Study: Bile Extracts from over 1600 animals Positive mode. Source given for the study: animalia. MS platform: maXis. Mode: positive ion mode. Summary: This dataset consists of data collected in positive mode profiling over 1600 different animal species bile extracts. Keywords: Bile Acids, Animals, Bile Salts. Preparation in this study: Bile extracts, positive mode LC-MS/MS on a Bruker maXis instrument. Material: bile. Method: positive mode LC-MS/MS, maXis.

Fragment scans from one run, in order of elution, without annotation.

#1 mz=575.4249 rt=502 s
95.0291 | 1; 111.0392 | 1; 127.0408 | 3; 171.0621 | 4; 188.0372 | 1; 188.0628 | 3; 190.9496 | 1; 199.0889 | 4; 215.0907 | 2; 234.9463 | 1; 241.0699 | 1; 243.7601 | 1; 331.1662 | 1; 337.1603 | 2; 360.3202 | 1; 449.2876 | 2; 463.2979 | 3; 573.3517 | 1; 575.4249 | 100

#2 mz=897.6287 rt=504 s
135.0051 | 1; 200.9552 | 1; 216.9265 | 1; 226.9055 | 1; 226.9284 | 1; 226.9543 | 2; 232.9137 | 1; 241.0558 | 1; 272.0113 | 1; 306.1215 | 1; 352.8962 | 2; 354.8752 | 1; 362.1934 | 1; 420.8468 | 1; 420.8966 | 1; 427.1795 | 1; 435.3339 | 1; 486.7833 | 1; 487.3548 | 1; 488.8967 | 1; 652.5985 | 1; 666.4700 | 1; 725.5375 | 1; 765.5394 | 1; 765.5801 | 1; 776.5865 | 1; 895.6196 | 1; 897.6283 | 100

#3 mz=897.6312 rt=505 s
158.9613 | 1; 177.1191 | 1; 200.9474 | 1; 216.9252 | 1; 226.9521 | 3; 291.2342 | 1; 352.8734 | 1; 352.9075 | 1; 420.8837 | 1; 666.4944 | 1; 776.6016 | 1; 777.6093 | 1; 835.6731 | 1; 897.6306 | 100

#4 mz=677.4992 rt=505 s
171.0555 | 1; 199.0961 | 1; 200.9521 | 2; 215.0888 | 1; 271.1564 | 1; 287.1377 | 1; 675.4802 | 1; 677.4954 | 100

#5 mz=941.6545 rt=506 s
146.9803 | 1; 164.9868 | 1; 184.0789 | 1; 190.9242 | 1; 200.9467 | 2; 216.9251 | 2; 226.9517 | 6; 274.8652 | 1; 306.9522 | 1; 321.0280 | 1; 326.8725 | 1; 384.7503 | 1; 394.8874 | 1; 420.8003 | 1; 421.0267 | 1; 421.8987 | 2; 488.3951 | 1; 513.3120 | 1; 536.8498 | 1; 745.4387 | 1; 745.4843 | 1; 765.5554 | 1; 804.5603 | 2; 809.4679 | 1; 809.5856 | 1; 810.5923 | 1; 939.5606 | 1; 941.6574 | 100

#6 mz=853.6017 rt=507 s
226.9497 | 1; 853.6023 | 100

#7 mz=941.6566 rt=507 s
146.9816 | 1; 158.9654 | 3; 200.9520 | 2; 216.9273 | 2; 226.9507 | 4; 242.9179 | 1; 264.8568 | 1; 310.9172 | 1; 313.2701 | 1; 336.9362 | 1; 355.0580 | 1; 378.2390 | 1; 378.9059 | 1; 394.7829 | 1; 394.8993 | 1; 396.8896 | 1; 411.2396 | 1; 425.0402 | 1; 520.8552 | 1; 603.8146 | 1; 747.6227 | 1; 805.5062 | 1; 809.5262 | 1; 809.6016 | 2; 927.0813 | 1; 939.5430 | 1; 941.6632 | 100

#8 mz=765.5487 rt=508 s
184.0724 | 2; 765.5475 | 100

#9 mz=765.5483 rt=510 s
184.0716 | 1; 765.5483 | 100

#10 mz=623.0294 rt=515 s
158.9636 | 7; 216.9196 | 7; 226.9458 | 12; 245.9345 | 6; 266.9356 | 6; 269.9333 | 5; 287.9515 | 9; 289.9313 | 11; 329.9525 | 6; 331.9135 | 5; 331.9453 | 14; 351.9666 | 8; 352.9447 | 6; 353.9484 | 6; 391.9702 | 6; 393.9670 | 26; 413.9763 | 13; 415.9716 | 20; 455.9845 | 29; 457.9915 | 8; 475.9978 | 25; 476.9960 | 8; 477.9900 | 42; 539.8929 | 6; 540.0060 | 100; 541.0128 | 11; 558.0073 | 28; 623.0330 | 80

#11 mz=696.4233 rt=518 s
120.9903 | 6; 147.0828 | 7; 158.9561 | 7; 165.0893 | 6; 200.9460 | 7; 207.1364 | 6; 216.9230 | 42; 218.9154 | 15; 220.9244 | 6; 226.9471 | 31; 241.0558 | 6; 247.2041 | 24; 248.8742 | 6; 291.2300 | 6; 300.0438 | 7; 352.8738 | 10; 360.3025 | 8; 360.3341 | 12; 362.9221 | 8; 422.8961 | 6; 426.8405 | 7; 660.4152 | 6; 692.5156 | 47; 693.3828 | 7; 693.5172 | 100; 694.4426 | 8; 694.5167 | 15; 696.4206 | 77

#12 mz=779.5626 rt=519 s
125.0000 | 2; 133.0831 | 1; 184.0717 | 64; 185.0759 | 2; 200.9513 | 1; 206.9019 | 2; 216.9256 | 3; 218.9220 | 2; 242.9441 | 1; 441.2995 | 2; 779.5650 | 100

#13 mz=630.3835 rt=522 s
111.0447 | 6; 135.0015 | 7; 175.0146 | 9; 183.0718 | 6; 193.1332 | 7; 200.9522 | 8; 208.8914 | 6; 216.9265 | 8; 218.9075 | 10; 226.9418 | 13; 267.1832 | 6; 291.2298 | 6; 349.2254 | 6; 426.8148 | 6; 570.3253 | 7; 579.3485 | 6; 630.3845 | 100

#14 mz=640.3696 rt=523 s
111.0468 | 6; 121.0407 | 6; 174.9627 | 8; 191.1257 | 5; 200.9472 | 9; 216.9256 | 19; 226.9510 | 14; 244.9403 | 6; 283.2026 | 9; 283.2632 | 58; 284.2678 | 16; 301.1400 | 8; 302.9380 | 6; 311.2932 | 29; 312.2942 | 17; 317.1914 | 6; 336.9325 | 9; 359.1982 | 6; 359.2235 | 7; 388.9230 | 6; 507.3370 | 9; 551.3278 | 6; 551.3654 | 9; 577.3190 | 7; 595.3965 | 10; 637.4047 | 8; 638.5947 | 15; 640.3726 | 100

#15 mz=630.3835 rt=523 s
142.9378 | 27; 149.1018 | 28; 162.9984 | 27; 200.9472 | 74; 206.8919 | 47; 213.1295 | 41; 216.9210 | 51; 218.9221 | 42; 219.9165 | 31; 221.9195 | 53; 226.9504 | 100; 227.9527 | 33; 246.1832 | 29; 264.9393 | 28; 315.1571 | 30; 357.1442 | 34; 361.2257 | 33; 405.2885 | 29; 456.2234 | 30; 628.4469 | 45

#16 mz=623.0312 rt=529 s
158.9652 | 14; 188.0108 | 7; 204.9718 | 12; 216.9221 | 25; 218.9200 | 8; 226.9539 | 32; 269.9367 | 8; 285.9543 | 7; 287.9488 | 10; 289.9438 | 11; 331.9549 | 19; 351.9589 | 14; 353.9545 | 10; 393.9705 | 36; 413.9698 | 14; 415.9752 | 17; 455.9875 | 27; 475.9933 | 25; 477.9038 | 7; 477.9883 | 49; 539.8820 | 9; 540.0049 | 100; 541.0081 | 17; 558.0085 | 43; 559.0089 | 7; 620.4877 | 8; 621.4735 | 11; 623.0320 | 89

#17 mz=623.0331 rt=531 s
200.9512 | 7; 216.9242 | 24; 226.9463 | 14; 287.9506 | 8; 288.9226 | 10; 289.9507 | 8; 290.9233 | 7; 331.9537 | 16; 333.9485 | 8; 351.9438 | 6; 351.9686 | 10; 353.9473 | 6; 393.9685 | 20; 395.9579 | 7; 413.9725 | 15; 415.9707 | 15; 416.9714 | 7; 433.9877 | 6; 455.9871 | 25; 457.9910 | 7; 475.9936 | 18; 477.9857 | 33; 540.0048 | 100; 541.0118 | 9; 558.0128 | 30; 558.9968 | 6; 602.0330 | 6; 623.0292 | 98

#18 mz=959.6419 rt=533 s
122.0949 | 4; 132.9778 | 5; 146.9756 | 9; 200.9483 | 9; 216.8835 | 7; 218.9148 | 7; 226.9498 | 14; 242.9437 | 4; 294.9355 | 7; 344.8540 | 5; 354.8939 | 4; 362.9055 | 6; 394.7962 | 4; 414.8350 | 4; 420.8536 | 5; 429.8456 | 6; 442.3148 | 4; 480.8161 | 5; 496.8234 | 5; 616.8527 | 4; 617.4749 | 4; 775.4673 | 4; 789.7072 | 4; 957.6385 | 5; 959.6447 | 100

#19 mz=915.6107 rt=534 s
126.0301 | 4; 128.9552 | 4; 132.0596 | 4; 158.9686 | 8; 196.8602 | 4; 200.9551 | 9; 204.0490 | 4; 216.9205 | 9; 218.9229 | 7; 226.9545 | 19; 236.8947 | 4; 241.0824 | 4; 243.9382 | 4; 256.8177 | 4; 264.8537 | 4; 266.8517 | 6; 270.9713 | 4; 294.9243 | 4; 301.8963 | 4; 350.1992 | 4; 352.8930 | 6; 384.8562 | 4; 394.8922 | 4; 553.3805 | 4; 595.5603 | 4; 664.3804 | 4; 911.6193 | 4; 915.6091 | 100

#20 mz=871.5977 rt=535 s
146.9849 | 4; 158.9637 | 2; 196.8658 | 2; 200.9452 | 5; 216.9241 | 12; 218.9015 | 2; 226.9517 | 8; 265.1103 | 2; 270.9775 | 3; 284.9567 | 2; 328.9053 | 2; 328.9348 | 2; 392.8105 | 2; 402.7941 | 2; 447.2577 | 3; 447.3351 | 2; 450.1135 | 2; 464.8682 | 2; 464.9077 | 3; 471.3342 | 4; 472.9129 | 2; 598.8412 | 2; 599.9260 | 2; 802.5173 | 2; 867.6089 | 2; 869.5850 | 2; 869.6692 | 2; 871.5859 | 100

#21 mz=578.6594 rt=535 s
176.0646 | 4; 181.0844 | 2; 195.1063 | 2; 200.9475 | 5; 206.8921 | 2; 218.9211 | 3; 241.0446 | 2; 249.9098 | 2; 258.9360 | 2; 265.1443 | 3; 298.3550 | 3; 324.1845 | 2; 326.3367 | 2; 326.3737 | 7; 393.2604 | 3; 394.2894 | 2; 461.3586 | 4; 517.3536 | 2; 523.2944 | 2; 541.4360 | 2; 575.4211 | 3; 576.4235 | 4; 578.6569 | 100

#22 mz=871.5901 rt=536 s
140.0767 | 3; 158.9581 | 3; 164.9985 | 2; 192.9166 | 3; 200.9339 | 3; 200.9541 | 8; 206.8911 | 4; 208.8909 | 4; 216.9254 | 7; 218.9129 | 5; 226.9470 | 11; 232.9146 | 3; 274.8934 | 2; 276.9333 | 2; 310.9084 | 2; 334.8354 | 2; 336.9323 | 6; 344.8030 | 2; 352.9052 | 2; 410.8636 | 3; 412.8544 | 4; 420.8940 | 2; 447.3423 | 3; 462.8694 | 3; 486.3650 | 2; 591.8719 | 2; 869.5675 | 4; 871.5930 | 100

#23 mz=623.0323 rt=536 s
158.9529 | 9; 158.9677 | 11; 204.9722 | 7; 216.9241 | 21; 218.9162 | 12; 226.9496 | 24; 267.9356 | 6; 274.9244 | 6; 289.9456 | 7; 291.9364 | 10; 309.9488 | 7; 331.9433 | 12; 351.9616 | 9; 353.9581 | 16; 391.9655 | 7; 393.9693 | 33; 413.9818 | 13; 415.9734 | 16; 455.9818 | 23; 475.9842 | 27; 477.9891 | 34; 539.8878 | 10; 540.0006 | 100; 541.0046 | 22; 558.0164 | 47; 559.0284 | 10; 621.4302 | 10; 623.0323 | 94

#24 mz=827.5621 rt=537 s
120.9391 | 2; 146.9826 | 3; 150.0123 | 3; 158.9619 | 5; 164.9246 | 2; 184.0642 | 8; 200.9511 | 2; 216.9230 | 15; 218.9193 | 10; 226.9548 | 14; 227.9553 | 2; 284.9202 | 3; 296.9587 | 3; 340.9151 | 2; 352.8717 | 3; 360.8550 | 2; 362.9313 | 3; 420.8913 | 4; 422.8727 | 3; 425.3867 | 2; 447.2986 | 2; 488.8733 | 3; 520.8331 | 2; 569.3828 | 2; 824.5313 | 2; 825.4657 | 2; 825.5484 | 4; 827.5682 | 100

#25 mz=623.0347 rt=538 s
158.9658 | 14; 200.9526 | 10; 204.9749 | 8; 216.9230 | 44; 226.9416 | 11; 250.8867 | 8; 269.9181 | 9; 287.9340 | 9; 289.9376 | 9; 311.9460 | 9; 331.9492 | 26; 333.9531 | 13; 351.9481 | 14; 354.9418 | 11; 373.9632 | 10; 393.9673 | 32; 395.9646 | 10; 413.9738 | 14; 415.9742 | 22; 455.9834 | 33; 475.9966 | 23; 477.9828 | 41; 540.0059 | 100; 540.9808 | 13; 541.0104 | 16; 558.0181 | 52; 602.0195 | 9; 623.0332 | 93

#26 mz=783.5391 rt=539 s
135.0013 | 4; 146.9809 | 4; 158.9632 | 5; 184.0718 | 94; 185.0751 | 5; 190.9131 | 3; 200.9417 | 4; 206.8689 | 3; 216.8972 | 3; 216.9231 | 10; 218.9195 | 3; 226.9513 | 11; 232.9106 | 2; 242.8554 | 3; 264.8690 | 3; 268.8506 | 3; 354.8781 | 3; 390.7998 | 4; 394.8550 | 3; 402.9959 | 2; 447.3383 | 5; 504.2733 | 3; 572.8735 | 3; 599.5080 | 4; 781.1832 | 53; 781.3422 | 3; 781.5269 | 5; 783.5402 | 100

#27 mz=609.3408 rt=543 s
135.0063 | 4; 135.0777 | 4; 158.9611 | 7; 177.0540 | 4; 190.9187 | 4; 191.0312 | 4; 200.9497 | 52; 211.0334 | 4; 216.9214 | 13; 218.8760 | 5; 218.9231 | 6; 226.8804 | 4; 226.9512 | 6; 238.8567 | 4; 270.9720 | 4; 283.2426 | 9; 283.8143 | 5; 284.2344 | 4; 330.1999 | 4; 335.1921 | 4; 381.2998 | 4; 607.3149 | 10; 607.4330 | 4; 609.3384 | 100

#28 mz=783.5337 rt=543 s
132.9908 | 5; 135.0030 | 6; 158.9594 | 13; 174.9419 | 6; 184.0729 | 100; 185.0772 | 5; 186.0798 | 5; 200.9236 | 7; 200.9513 | 5; 206.8961 | 6; 216.9219 | 20; 226.9505 | 16; 244.9826 | 6; 256.8199 | 9; 260.9449 | 5; 268.8501 | 6; 270.9610 | 7; 286.8958 | 5; 326.8864 | 8; 376.7865 | 6; 380.7746 | 5; 384.8192 | 8; 447.3542 | 6; 459.3413 | 5; 781.1799 | 19; 781.5216 | 8; 781.5806 | 5; 783.5392 | 35

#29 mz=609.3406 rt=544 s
158.9644 | 11; 193.0433 | 6; 195.0787 | 5; 196.8665 | 7; 200.9526 | 100; 206.8969 | 9; 208.8628 | 5; 208.8931 | 9; 216.9041 | 12; 216.9268 | 24; 218.9240 | 12; 226.9487 | 21; 228.9570 | 6; 268.9691 | 7; 270.9592 | 5; 271.1642 | 5; 274.8802 | 5; 283.2648 | 25; 311.2901 | 10; 312.2869 | 5; 328.9038 | 5; 336.9123 | 8; 433.3711 | 5; 606.4333 | 6; 607.3282 | 7; 607.4350 | 8; 607.5018 | 9; 609.3447 | 83

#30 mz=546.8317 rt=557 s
102.1274 | 6; 148.9371 | 6; 158.9317 | 8; 158.9671 | 21; 196.8581 | 7; 200.8433 | 5; 200.9415 | 9; 206.8788 | 9; 208.8892 | 8; 210.8851 | 5; 215.9555 | 4; 216.9210 | 100; 218.9186 | 26; 226.9535 | 37; 249.1336 | 6; 274.8835 | 6; 291.9802 | 5; 342.8313 | 5; 344.8510 | 4; 352.9006 | 5; 410.8147 | 5; 420.8672 | 4

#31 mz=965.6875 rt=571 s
134.9979 | 2; 158.9627 | 5; 200.9532 | 4; 216.8813 | 3; 216.9271 | 9; 218.9250 | 5; 226.9519 | 24; 241.0762 | 2; 243.9161 | 2; 283.2695 | 4; 284.2506 | 3; 284.9156 | 4; 292.2332 | 3; 294.9315 | 2; 352.8911 | 6; 352.9269 | 4; 354.8855 | 5; 362.8783 | 2; 362.9325 | 4; 420.8853 | 12; 422.8650 | 3; 465.2140 | 2; 488.8853 | 5; 498.9205 | 2; 556.8563 | 3; 624.8574 | 2; 683.2825 | 2; 965.6970 | 100

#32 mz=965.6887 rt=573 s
226.9462 | 5; 283.2582 | 13; 420.8827 | 6; 430.9256 | 11; 556.8685 | 6; 639.4020 | 5; 965.6876 | 100

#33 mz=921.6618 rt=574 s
158.9661 | 2; 200.9414 | 1; 200.9627 | 1; 216.9136 | 2; 226.9495 | 3; 233.9223 | 1; 270.9710 | 1; 283.2615 | 3; 284.2551 | 2; 341.1616 | 1; 400.8237 | 2; 437.1912 | 1; 540.2230 | 1; 921.6610 | 100

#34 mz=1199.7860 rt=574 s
138.0188 | 3; 158.9591 | 3; 226.9417 | 10; 340.9510 | 3; 420.8871 | 3; 510.7699 | 3; 596.7747 | 4; 656.8226 | 4; 828.7726 | 3; 928.6487 | 3; 1199.7709 | 100

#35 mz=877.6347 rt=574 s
158.9477 | 1; 158.9678 | 1; 200.9495 | 1; 206.8821 | 2; 216.9233 | 7; 218.9090 | 1; 223.1375 | 1; 226.9021 | 1; 226.9489 | 5; 270.9819 | 1; 276.8784 | 1; 283.2646 | 1; 284.9022 | 1; 342.8716 | 1; 344.8629 | 1; 352.8987 | 1; 362.9283 | 1; 402.8246 | 2; 404.9041 | 1; 410.8567 | 3; 412.8568 | 2; 468.8100 | 1; 478.8470 | 1; 488.8723 | 1; 508.5901 | 1; 538.8017 | 1; 875.6331 | 1; 877.6386 | 100

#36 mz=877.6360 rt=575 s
135.0023 | 1; 158.9655 | 2; 200.9516 | 1; 206.8938 | 1; 216.9215 | 9; 218.9165 | 3; 226.9229 | 2; 226.9515 | 5; 241.0602 | 1; 270.9610 | 1; 283.2559 | 1; 284.2655 | 2; 284.9097 | 1; 332.8270 | 1; 336.9204 | 2; 342.8660 | 1; 344.8615 | 1; 352.8936 | 3; 354.8937 | 1; 384.8380 | 1; 400.8159 | 1; 402.8048 | 1; 404.8984 | 1; 410.8605 | 2; 422.8880 | 1; 478.8378 | 1; 873.6668 | 1; 877.6366 | 100

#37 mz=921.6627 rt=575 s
158.9696 | 9; 193.0027 | 3; 200.9362 | 5; 206.9009 | 4; 216.9193 | 15; 218.9185 | 9; 226.9517 | 24; 252.9193 | 3; 256.9679 | 4; 262.9478 | 4; 266.8930 | 4; 270.9594 | 7; 312.0327 | 3; 332.8661 | 3; 336.9243 | 4; 342.8402 | 4; 386.8378 | 5; 410.8566 | 5; 476.8714 | 4; 488.8759 | 5; 582.7972 | 3; 919.6624 | 4; 921.6597 | 100

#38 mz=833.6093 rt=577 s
148.9382 | 1; 158.9629 | 2; 206.8963 | 1; 216.9230 | 1; 218.9230 | 2; 226.9519 | 5; 235.1299 | 1; 239.0973 | 1; 270.9439 | 1; 276.9206 | 1; 283.2636 | 1; 284.2659 | 1; 286.8888 | 1; 290.8701 | 1; 294.9373 | 1; 352.8922 | 1; 354.8881 | 1; 355.0565 | 1; 410.8416 | 1; 422.8880 | 1; 495.2173 | 1; 559.5144 | 1; 829.6398 | 1; 831.6283 | 1; 831.6666 | 1; 833.6128 | 100

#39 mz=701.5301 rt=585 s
158.9630 | 4; 176.0641 | 1; 206.8923 | 1; 208.8837 | 1; 216.9202 | 2; 218.9202 | 1; 226.9037 | 1; 226.9488 | 11; 286.9256 | 1; 294.9326 | 1; 349.2810 | 1; 362.9250 | 1; 430.9292 | 1; 575.3049 | 1; 575.3507 | 1; 645.3793 | 1; 698.5444 | 1; 699.6060 | 1; 701.5315 | 100

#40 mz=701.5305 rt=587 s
110.0234 | 1; 134.9987 | 1; 158.9633 | 5; 162.0468 | 1; 175.0369 | 1; 176.0639 | 2; 200.9542 | 1; 206.8964 | 1; 216.9224 | 3; 218.9039 | 1; 218.9229 | 1; 226.8524 | 1; 226.9509 | 16; 228.9551 | 1; 281.1419 | 1; 294.9334 | 1; 299.1269 | 1; 362.8813 | 1; 362.9253 | 1; 430.8275 | 1; 430.9086 | 1; 439.3470 | 1; 569.4481 | 1; 575.3688 | 1; 698.5595 | 1; 699.4018 | 1; 699.4685 | 1; 701.5273 | 100

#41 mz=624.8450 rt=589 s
135.0053 | 5; 158.9639 | 30; 176.0690 | 4; 200.9559 | 4; 216.9202 | 54; 218.9209 | 20; 226.9512 | 75; 245.9254 | 4; 291.9005 | 4; 291.9387 | 5; 294.9333 | 5; 311.9401 | 4; 351.9345 | 4; 351.9656 | 4; 352.8918 | 6; 393.9717 | 6; 395.9700 | 4; 475.9902 | 7; 477.9856 | 4; 539.9416 | 4; 540.0058 | 17; 553.4305 | 4; 558.0151 | 6; 559.5260 | 5; 621.8687 | 8; 622.0271 | 100; 623.0253 | 23; 623.3266 | 4

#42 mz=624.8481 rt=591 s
158.9666 | 41; 200.9538 | 5; 216.9235 | 45; 218.9162 | 18; 226.9108 | 5; 226.9502 | 59; 227.9598 | 6; 291.9498 | 4; 292.9047 | 4; 294.9365 | 4; 351.9631 | 4; 391.9966 | 4; 393.9587 | 7; 413.9485 | 5; 413.9800 | 6; 420.8836 | 4; 455.9925 | 5; 475.9486 | 7; 475.9962 | 6; 477.9851 | 5; 540.0086 | 19; 558.0030 | 5; 558.0284 | 6; 559.5136 | 8; 621.8535 | 5; 621.8824 | 6; 622.0320 | 100; 623.0203 | 14

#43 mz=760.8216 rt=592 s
134.9941 | 7; 158.9637 | 35; 175.0404 | 4; 176.0659 | 9; 184.0707 | 3; 200.9549 | 4; 208.8994 | 3; 216.9237 | 56; 218.9166 | 33; 226.9505 | 100; 227.9539 | 9; 243.9413 | 5; 276.8661 | 3; 284.9196 | 8; 286.9008 | 3; 348.9873 | 3; 352.8647 | 3; 352.9034 | 4; 353.8852 | 3; 354.8935 | 5; 361.9195 | 3; 362.9008 | 4; 362.9281 | 10; 420.8803 | 8; 422.0061 | 3; 422.8800 | 3; 434.0593 | 4; 757.6055 | 3

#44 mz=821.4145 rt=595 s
153.1399 | 3; 154.1517 | 2; 157.0837 | 6; 158.0928 | 3; 158.1620 | 4; 158.1942 | 2; 158.9607 | 4; 160.1079 | 2; 164.1478 | 2; 206.8950 | 3; 216.9234 | 19; 218.9236 | 4; 226.9480 | 17; 294.9465 | 2; 352.9022 | 4; 410.8537 | 4; 420.8831 | 4; 488.8827 | 3; 559.5356 | 3; 685.2498 | 4; 685.2816 | 5; 685.4385 | 100; 686.4373 | 41; 687.4497 | 14; 703.4516 | 2

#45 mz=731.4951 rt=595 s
158.9632 | 3; 200.9452 | 2; 216.9226 | 8; 226.9512 | 6; 332.8271 | 2; 495.2617 | 3; 551.3407 | 4; 607.3990 | 2; 608.4172 | 3; 685.4254 | 7; 686.3066 | 3; 686.4354 | 58; 687.2602 | 5; 687.4425 | 100; 688.4532 | 26; 689.4587 | 7; 727.4860 | 2; 728.4380 | 3; 728.4785 | 3

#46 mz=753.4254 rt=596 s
158.9657 | 14; 200.0026 | 5; 200.9531 | 6; 206.8917 | 8; 208.8846 | 6; 216.9224 | 62; 218.9227 | 20; 226.9525 | 58; 274.8634 | 6; 334.9198 | 4; 342.8680 | 15; 344.8697 | 6; 352.9061 | 7; 410.8592 | 6; 412.8153 | 5; 412.8559 | 5; 420.8841 | 9; 551.3222 | 5; 607.3998 | 8; 608.3885 | 7; 683.4023 | 6; 685.2944 | 13; 685.4397 | 100; 686.3115 | 8; 686.4442 | 53; 687.3815 | 7; 687.4382 | 8; 687.4921 | 5

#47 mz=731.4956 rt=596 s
135.0026 | 3; 184.0808 | 2; 200.9518 | 3; 206.8947 | 3; 216.9220 | 9; 218.9188 | 2; 226.9501 | 9; 264.8483 | 2; 266.8499 | 2; 326.8841 | 2; 400.8192 | 2; 495.2636 | 3; 551.3160 | 3; 685.3834 | 3; 685.4578 | 4; 686.2382 | 3; 686.3030 | 4; 686.4449 | 49; 687.4455 | 100; 688.4473 | 17; 689.4487 | 5; 727.4803 | 3; 728.3951 | 2; 728.5336 | 3; 729.4824 | 2; 729.5353 | 2; 729.5978 | 3

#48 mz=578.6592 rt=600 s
118.9786 | 3; 121.9927 | 3; 132.9886 | 3; 172.9788 | 3; 176.0673 | 4; 190.9272 | 3; 195.9923 | 3; 200.9484 | 8; 240.8426 | 3; 248.8742 | 3; 256.9608 | 4; 326.3842 | 9; 578.6566 | 100

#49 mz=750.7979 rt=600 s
135.0018 | 11; 158.9637 | 29; 174.9559 | 5; 208.8778 | 7; 216.9197 | 96; 218.9208 | 35; 226.9498 | 100; 270.9636 | 6; 270.9874 | 7; 284.9023 | 10; 294.9438 | 6; 321.1565 | 5; 330.0726 | 6; 342.8698 | 6; 343.9506 | 6; 352.8976 | 23; 362.9240 | 10; 368.3762 | 6; 410.8450 | 10; 411.9056 | 5; 412.8569 | 8; 420.8819 | 6; 548.2692 | 6; 685.3873 | 6; 685.4370 | 18; 691.5107 | 6; 709.3427 | 8; 747.5689 | 5

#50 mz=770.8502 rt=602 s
134.0333 | 2; 158.9637 | 26; 176.0702 | 4; 200.9420 | 3; 206.8941 | 3; 216.9205 | 18; 225.0673 | 3; 226.9506 | 100; 227.9481 | 3; 260.9521 | 3; 294.9402 | 8; 308.9509 | 2; 315.0042 | 4; 354.8906 | 4; 362.8354 | 3; 362.8943 | 2; 362.9301 | 17; 363.9279 | 3; 372.9159 | 3; 430.8790 | 5; 430.9120 | 7; 431.9010 | 3; 437.8894 | 3; 465.0054 | 3; 492.3311 | 3; 538.1194 | 3; 566.2382 | 2; 711.0190 | 3

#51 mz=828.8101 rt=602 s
134.9980 | 6; 158.9574 | 15; 164.1004 | 4; 216.9239 | 52; 218.9015 | 5; 218.9292 | 8; 226.8987 | 6; 226.9513 | 100; 239.0924 | 3; 241.0761 | 3; 270.9737 | 5; 286.9001 | 3; 294.9358 | 8; 300.8825 | 3; 352.8454 | 4; 352.8958 | 22; 353.9256 | 4; 354.8881 | 8; 362.9250 | 11; 420.8741 | 15; 422.8645 | 5; 425.8925 | 3; 430.9118 | 7; 488.8611 | 5; 556.8243 | 3; 564.4232 | 3; 578.9430 | 3; 693.5041 | 3
